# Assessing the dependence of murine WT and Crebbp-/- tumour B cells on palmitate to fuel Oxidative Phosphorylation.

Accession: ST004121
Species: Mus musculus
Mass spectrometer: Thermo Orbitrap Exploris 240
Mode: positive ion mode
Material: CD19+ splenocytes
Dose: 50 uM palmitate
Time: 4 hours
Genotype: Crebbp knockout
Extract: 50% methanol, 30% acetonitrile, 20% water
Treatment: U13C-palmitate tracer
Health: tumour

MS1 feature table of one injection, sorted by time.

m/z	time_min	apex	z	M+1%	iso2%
242.223	4.71	6.9e4	-	-	-
217.082	4.71	6.6e4	-	-	-
366.187	4.72	5.4e5	1	19	-
343.190	4.72	3.6e5	1	12	-
370.234	4.72	2.3e5	-	-	-
515.316	4.72	9.3e4	-	-	-
133.099	4.72	5.8e4	-	-	-
164.143	4.74	6.9e5	-	-	-
257.074	4.74	4.2e5	1	11	-
103.050	4.74	2.9e5	-	-	-
338.156	4.74	2.4e5	-	-	-
252.119	4.74	1.3e5	-	-	-
273.048	4.74	9.3e4	-	-	-
210.079	4.74	6.3e4	-	-	-
118.084	4.75	3.9e5	-	-	-
124.087	4.75	3.9e5	-	-	-
101.071	4.75	3.2e5	-	-	-
339.170	4.75	1.2e5	-	-	-
213.185	4.75	6.7e4	-	-	-
122.096	4.77	6.5e5	-	-	-
119.083	4.77	2.0e5	-	-	-
118.069	4.77	9.4e4	-	-	-
118.092	4.77	8.0e4	-	-	-
468.162	4.77	6.9e4	-	-	-
267.195	4.77	5.4e4	-	-	-
118.104	4.78	6.6e4	-	-	-
164.092	4.78	6.3e4	-	-	-
371.218	4.78	5.9e4	-	-	-
172.072	4.88	1.4e5	-	-	-
309.181	4.89	5.3e4	-	-	-
122.097	4.91	5.9e5	-	-	-
103.087	4.92	3.0e5	-	-	-
85.076	4.92	2.9e5	-	-	-
215.094	4.92	1.7e5	-	-	-
212.107	4.92	7.5e4	-	-	-
133.032	4.94	3.6e5	-	-	-
104.053	4.94	2.1e5	-	-	-
532.269	4.94	9.3e4	-	-	-
361.146	4.96	2.0e5	-	-	-
164.143	4.99	5.8e5	-	-	-
253.166	4.99	1.7e5	-	-	-
645.127	4.99	8.2e4	-	-	-
212.137	4.99	6.6e4	-	-	-
147.092	5.00	8.5e5	-	-	-
136.112	5.03	3.2e5	-	-	-
551.211	5.03	5.8e4	-	-	-
147.092	5.08	9.1e5	-	-	-
123.055	5.08	1.3e5	-	-	-
316.285	5.10	6.6e4	-	-	-
175.123	5.13	1.1e6	1	15	-
103.087	5.13	1.0e6	-	-	-
212.089	5.13	3.5e5	-	-	-
110.071	5.13	1.1e5	-	-	-
122.097	5.16	5.3e5	-	-	-
139.050	5.16	1.9e5	-	-	-
175.123	5.17	1.1e6	-	-	-
194.118	5.17	8.9e5	-	-	-
138.055	5.17	1.7e5	-	-	-
103.087	5.19	7.2e5	-	-	-
98.071	5.19	4.2e5	-	-	-
101.071	5.19	2.0e5	-	-	-
159.092	5.19	7.8e4	-	-	-
416.185	5.22	4.6e5	1	20	-
98.071	5.25	9.2e5	-	-	-
103.087	5.25	6.2e5	-	-	-
101.071	5.25	2.1e5	-	-	-
486.281	5.25	2.0e5	-	-	-
204.123	5.27	9.7e5	-	-	-
206.130	5.27	2.2e5	-	-	-
212.108	5.27	5.9e4	-	-	-
229.199	5.30	6.5e4	-	-	-
212.089	5.31	4.0e5	-	-	-
212.033	5.33	6.8e4	-	-	-
166.086	5.35	2.8e5	1	12	-
176.092	5.35	8.4e4	-	-	-
467.147	5.36	5.5e4	-	-	-
90.055	5.38	5.3e4	-	-	-
382.201	5.41	6.1e5	1	19	-
329.005	5.41	8.7e4	-	-	-
455.181	5.42	2.2e5	1	19	-
446.169	5.42	2.0e5	-	-	-
206.130	5.42	1.5e5	-	-	-
239.164	5.42	5.3e4	-	-	-
405.199	5.44	2.4e5	-	-	-
244.093	5.44	2.1e5	-	-	-
445.667	5.44	1.1e5	-	-	-
112.051	5.45	1.1e5	-	-	-
122.097	5.47	5.3e5	-	-	-
261.145	5.47	7.3e4	-	-	-
406.203	5.49	6.6e4	-	-	-
277.199	5.49	6.4e4	-	-	-
256.059	5.49	5.9e4	-	-	-
166.975	5.49	5.3e4	-	-	-
175.123	5.50	9.4e5	-	-	-
394.046	5.50	7.6e4	-	-	-
329.280	5.50	5.8e4	-	-	-
175.071	5.53	6.6e4	-	-	-
315.159	5.55	1.1e6	-	-	-
132.102	5.55	4.9e5	-	-	-
190.107	5.55	4.0e5	-	-	-
206.130	5.55	2.9e5	-	-	-
291.069	5.55	7.1e4	-	-	-
425.179	5.56	2.5e5	-	-	-
550.709	5.56	1.1e5	-	-	-
80.131	5.58	8.4e5	-	-	-
147.092	5.58	6.9e5	-	-	-
127.050	5.60	1.0e6	1	6	-
434.168	5.60	6.4e4	-	-	-
634.271	5.60	6.0e4	-	-	-
547.700	5.60	5.2e4	-	-	-
204.123	5.61	6.3e5	-	-	-
236.073	5.61	1.7e5	-	-	-
316.162	5.61	1.2e5	-	-	-
275.091	5.61	5.7e4	-	-	-
127.050	5.64	1.0e6	-	-	-
216.066	5.64	6.4e4	-	-	-
97.991	5.64	6.4e4	-	-	-
194.118	5.66	1.1e6	-	-	-
405.173	5.67	9.0e4	-	-	-
425.188	5.67	6.9e4	-	-	-
103.050	5.69	2.7e5	-	-	-
338.156	5.69	1.4e5	-	-	-
125.130	5.70	9.0e5	1	14	-
468.162	5.70	4.8e5	-	-	-
101.071	5.70	2.3e5	-	-	-
128.082	5.70	2.2e5	-	-	-
122.071	5.70	1.0e5	-	-	-
257.074	5.72	7.2e5	1	14	-
424.187	5.72	4.1e5	-	-	-
72.081	5.72	3.3e5	-	-	-
235.092	5.72	2.3e5	-	-	-
273.048	5.72	1.3e5	-	-	-
394.189	5.72	1.2e5	-	-	-
315.301	5.72	1.1e5	-	-	-
679.251	5.72	6.8e4	-	-	-
352.171	5.72	5.6e4	-	-	-
217.082	5.72	5.5e4	-	-	-
212.082	5.74	1.4e5	-	-	-
336.612	5.74	1.1e5	-	-	-
500.297	5.74	7.8e4	-	-	-
519.175	5.74	6.8e4	-	-	-
300.144	5.74	6.1e4	-	-	-
360.222	5.75	6.2e5	1	18	-
166.072	5.75	4.0e5	-	-	-
578.274	5.75	2.0e5	-	-	-
365.252	5.75	1.3e5	-	-	-
439.211	5.75	7.9e4	-	-	-
469.166	5.75	7.7e4	-	-	-
410.184	5.75	6.3e4	-	-	-
758.570	5.75	6.3e4	-	-	-
170.100	5.75	5.8e4	-	-	-
214.099	5.77	7.2e5	-	-	-
164.143	5.77	5.1e5	-	-	-
126.134	5.77	4.1e5	-	-	-
380.174	5.77	1.5e5	-	-	-
506.205	5.77	1.3e5	-	-	-
212.054	5.77	1.0e5	-	-	-
196.097	5.77	9.6e4	-	-	-
126.117	5.77	7.2e4	-	-	-
551.211	5.77	6.0e4	-	-	-
212.114	5.77	5.7e4	-	-	-
264.159	5.77	5.6e4	-	-	-
318.170	5.77	5.2e4	-	-	-
212.077	5.77	5.2e4	-	-	-
190.107	5.78	3.9e5	-	-	-
215.094	5.78	3.6e5	1	12	-
213.101	5.78	2.6e5	-	-	-
364.268	5.78	2.4e5	-	-	-
79.125	5.78	2.3e5	-	-	-
130.086	5.78	2.0e5	-	-	-
422.185	5.78	1.4e5	-	-	-
615.262	5.78	1.0e5	-	-	-
438.305	5.78	1.0e5	-	-	-
167.163	5.78	9.4e4	-	-	-
421.201	5.78	8.9e4	-	-	-
172.110	5.78	6.6e4	-	-	-
126.155	5.78	6.5e4	-	-	-
359.194	5.78	5.5e4	-	-	-
508.347	5.80	9.1e5	1	32	-
337.224	5.80	7.6e5	1	18	7
212.088	5.80	7.4e5	-	-	-
280.121	5.80	2.7e5	-	-	-
168.069	5.80	1.7e5	-	-	-
212.137	5.80	1.3e5	-	-	-
505.222	5.80	1.2e5	1	42	-
438.179	5.80	1.0e5	-	-	-
396.169	5.80	9.7e4	-	-	-
204.114	5.80	9.0e4	-	-	-
225.123	5.80	8.1e4	-	-	-
173.092	5.80	8.0e4	-	-	-
293.633	5.80	6.9e4	-	-	-
168.087	5.80	6.3e4	-	-	-
122.097	5.81	4.9e5	-	-	-
176.128	5.81	4.0e5	-	-	-
113.090	5.81	1.4e5	-	-	-
227.139	5.81	9.2e4	-	-	-
381.188	5.81	9.0e4	-	-	-
290.072	5.81	6.6e4	-	-	-
405.190	5.81	6.2e4	-	-	-
328.624	5.81	5.9e4	-	-	-
447.691	5.81	5.2e4	-	-	-
172.116	5.83	5.1e5	-	-	-
212.106	5.83	1.8e5	-	-	-
627.116	5.83	1.4e5	-	-	-
212.052	5.83	1.2e5	-	-	-
401.195	5.83	8.9e4	-	-	-
365.272	5.83	7.1e4	-	-	-
226.994	5.83	7.0e4	-	-	-
230.159	5.83	6.4e4	-	-	-
250.051	5.84	4.6e5	-	-	-
336.148	5.84	1.1e5	-	-	-
579.278	5.84	6.6e4	-	-	-
513.326	5.84	6.5e4	-	-	-
146.980	5.84	5.7e4	-	-	-
253.180	5.84	5.6e4	-	-	-
98.071	5.86	7.6e5	-	-	-
101.071	5.86	3.2e5	-	-	-
126.103	5.86	2.4e5	-	-	-
124.087	5.86	1.8e5	-	-	-
87.055	5.86	9.6e4	-	-	-
164.074	5.86	8.4e4	-	-	-
212.110	5.86	8.3e4	-	-	-
142.098	5.86	7.0e4	-	-	-
140.082	5.86	6.5e4	-	-	-
212.089	5.88	4.7e5	-	-	-
212.103	5.89	6.2e5	-	-	-
240.109	5.89	1.1e5	-	-	-
230.175	5.89	7.0e4	-	-	-
120.084	5.91	5.3e5	-	-	-
314.269	5.91	6.2e4	-	-	-
281.150	5.91	6.1e4	-	-	-
126.091	5.91	5.7e4	-	-	-
139.018	5.92	6.3e4	-	-	-
291.069	5.92	6.0e4	-	-	-
430.597	5.92	5.4e4	-	-	-
385.197	5.94	9.7e4	-	-	-
194.102	5.94	7.7e4	-	-	-
256.059	5.94	5.2e4	-	-	-
240.123	5.94	5.2e4	-	-	-
117.068	5.95	2.0e5	-	-	-
198.124	5.95	8.7e4	-	-	-
237.185	5.95	5.2e4	-	-	-
118.086	5.97	7.6e5	-	-	-
271.227	5.98	5.4e4	-	-	-
256.166	5.98	5.2e4	-	-	-
116.064	6.00	1.3e5	-	-	-
229.118	6.00	6.5e4	-	-	-
349.128	6.00	5.6e4	-	-	-
116.066	6.01	3.4e5	-	-	-
116.087	6.01	2.5e5	-	-	-
116.053	6.01	2.1e5	-	-	-
657.256	6.01	7.9e4	-	-	-
394.144	6.01	5.5e4	-	-	-
283.132	6.01	5.3e4	-	-	-
329.165	6.03	6.9e5	-	-	-
160.097	6.03	2.7e5	-	-	-
204.123	6.03	2.3e5	-	-	-
499.285	6.03	1.8e5	-	-	-
286.176	6.03	7.1e4	-	-	-
560.228	6.03	5.7e4	-	-	-
147.092	6.05	6.4e5	-	-	-
330.169	6.05	2.8e5	-	-	-
371.122	6.05	1.6e5	-	-	-
117.102	6.05	9.5e4	-	-	-
74.079	6.05	8.9e4	-	-	-
326.160	6.05	6.5e4	-	-	-
428.239	6.05	6.4e4	-	-	-
464.192	6.05	5.3e4	-	-	-
331.172	6.06	2.3e5	-	-	-
416.028	6.06	1.9e5	-	-	-
447.161	6.06	1.2e5	-	-	-
157.097	6.06	1.2e5	-	-	-
405.136	6.06	1.1e5	-	-	-
332.175	6.06	9.5e4	-	-	-
442.157	6.06	9.0e4	-	-	-
168.113	6.06	7.2e4	-	-	-
288.600	6.06	5.8e4	-	-	-
759.223	6.06	5.3e4	-	-	-
97.040	6.06	5.3e4	-	-	-
498.281	6.08	5.7e5	-	-	-
231.134	6.08	4.7e5	1	16	10
339.621	6.08	2.8e5	2	46	-
73.075	6.08	2.7e5	-	-	-
309.148	6.08	2.2e5	1	22	-
240.588	6.08	1.1e5	-	-	-
160.035	6.08	9.2e4	-	-	-
365.106	6.08	6.8e4	-	-	-
162.076	6.08	5.6e4	-	-	-
240.171	6.08	5.4e4	-	-	-
117.068	6.09	5.7e5	1	11	9
194.048	6.09	1.4e5	-	-	-
354.202	6.09	1.2e5	-	-	-
328.156	6.09	1.0e5	-	-	-
355.187	6.09	9.9e4	-	-	-
138.053	6.09	9.8e4	-	-	-
226.995	6.09	8.2e4	-	-	-
82.053	6.09	5.5e4	-	-	-
172.110	6.09	5.2e4	-	-	-
282.120	6.11	3.3e5	-	-	-
336.612	6.11	1.2e5	-	-	-
226.993	6.11	8.9e4	-	-	-
506.348	6.11	8.3e4	-	-	-
123.040	6.11	6.9e4	-	-	-
439.211	6.11	6.8e4	-	-	-
340.619	6.11	6.5e4	-	-	-
203.139	6.11	5.7e4	-	-	-
212.143	6.12	7.3e4	-	-	-
509.110	6.12	6.0e4	-	-	-
645.127	6.12	5.6e4	-	-	-
172.097	6.12	5.6e4	-	-	-
283.227	6.12	5.5e4	-	-	-
116.068	6.14	9.1e5	-	-	-
212.089	6.14	4.5e5	-	-	-
129.066	6.14	9.5e4	-	-	-
130.159	6.14	8.8e4	-	-	-
327.146	6.14	6.0e4	-	-	-
500.288	6.14	5.6e4	-	-	-
226.159	6.14	5.4e4	-	-	-
116.078	6.15	1.3e5	-	-	-
434.039	6.15	1.1e5	-	-	-
430.597	6.15	6.4e4	-	-	-
236.128	6.15	6.3e4	-	-	-
215.158	6.15	5.8e4	-	-	-
634.271	6.15	5.6e4	-	-	-
202.107	6.17	6.4e4	-	-	-
524.216	6.17	5.2e4	-	-	-
176.092	6.19	5.5e4	-	-	-
163.116	6.20	3.4e5	-	-	-
503.124	6.20	1.4e5	-	-	-
461.139	6.20	9.5e4	-	-	-
123.092	6.20	8.5e4	-	-	-
505.120	6.20	7.0e4	-	-	-
212.053	6.20	6.0e4	-	-	-
186.124	6.22	7.7e5	-	-	-
204.123	6.22	3.5e5	-	-	-
213.123	6.22	3.5e5	-	-	-
323.175	6.22	2.6e5	-	-	-
152.047	6.22	1.5e5	-	-	-
401.195	6.22	8.8e4	-	-	-
97.991	6.22	7.9e4	-	-	-
486.281	6.22	7.1e4	-	-	-
405.173	6.22	5.2e4	-	-	-
424.187	6.23	3.4e5	-	-	-
368.600	6.23	9.6e4	-	-	-
288.144	6.23	6.3e4	-	-	-
315.159	6.25	4.5e5	1	13	-
474.144	6.25	7.1e4	-	-	-
169.097	6.25	5.8e4	-	-	-
188.092	6.25	5.5e4	-	-	-
158.081	6.25	5.2e4	-	-	-
182.081	6.26	1.1e6	-	-	-
175.123	6.26	7.4e5	-	-	-
164.143	6.26	4.4e5	-	-	-
146.081	6.26	3.6e5	-	-	-
292.036	6.26	2.7e5	-	-	-
720.020	6.26	1.3e5	-	-	-
335.128	6.26	9.8e4	-	-	-
714.029	6.26	6.5e4	-	-	-
328.202	6.26	6.2e4	-	-	-
123.100	6.26	5.5e4	-	-	-
871.152	6.26	5.4e4	-	-	-
229.122	6.28	1.3e5	-	-	-
716.026	6.28	1.2e5	-	-	-
343.006	6.28	6.9e4	-	-	-
337.125	6.28	5.7e4	-	-	-
170.092	6.28	5.3e4	-	-	-
212.089	6.29	5.9e5	-	-	-
294.033	6.29	1.1e5	-	-	-
149.023	6.31	6.3e4	-	-	-
349.994	6.31	5.6e4	-	-	-
393.169	6.32	1.2e5	-	-	-
316.069	6.32	7.1e4	-	-	-
193.095	6.34	1.2e5	-	-	-
212.139	6.34	9.4e4	-	-	-
212.089	6.36	7.2e5	-	-	-
85.076	6.37	9.2e5	-	-	-
103.087	6.37	8.0e5	-	-	-
333.169	6.37	3.4e5	-	-	-
101.071	6.37	1.8e5	-	-	-
162.117	6.37	1.2e5	-	-	-
79.230	6.37	1.1e5	-	-	-
166.058	6.37	7.0e4	-	-	-
570.458	6.39	5.7e4	-	-	-
136.076	6.40	1.6e5	-	-	-
165.055	6.42	5.9e5	-	-	-
212.102	6.42	5.7e5	1	8	-
212.090	6.42	5.5e5	-	-	-
123.044	6.42	8.6e4	-	-	-
147.044	6.42	8.2e4	-	-	-
128.071	6.42	7.1e4	-	-	-
226.045	6.42	5.5e4	-	-	-
76.076	6.42	5.2e4	-	-	-
549.065	6.42	5.2e4	-	-	-
79.452	6.45	1.7e5	-	-	-
212.054	6.45	7.3e4	-	-	-
473.554	6.45	5.3e4	-	-	-
85.076	6.46	9.3e5	-	-	-
103.087	6.46	7.4e5	-	-	-
79.008	6.46	2.1e5	-	-	-
212.109	6.48	9.1e4	-	-	-
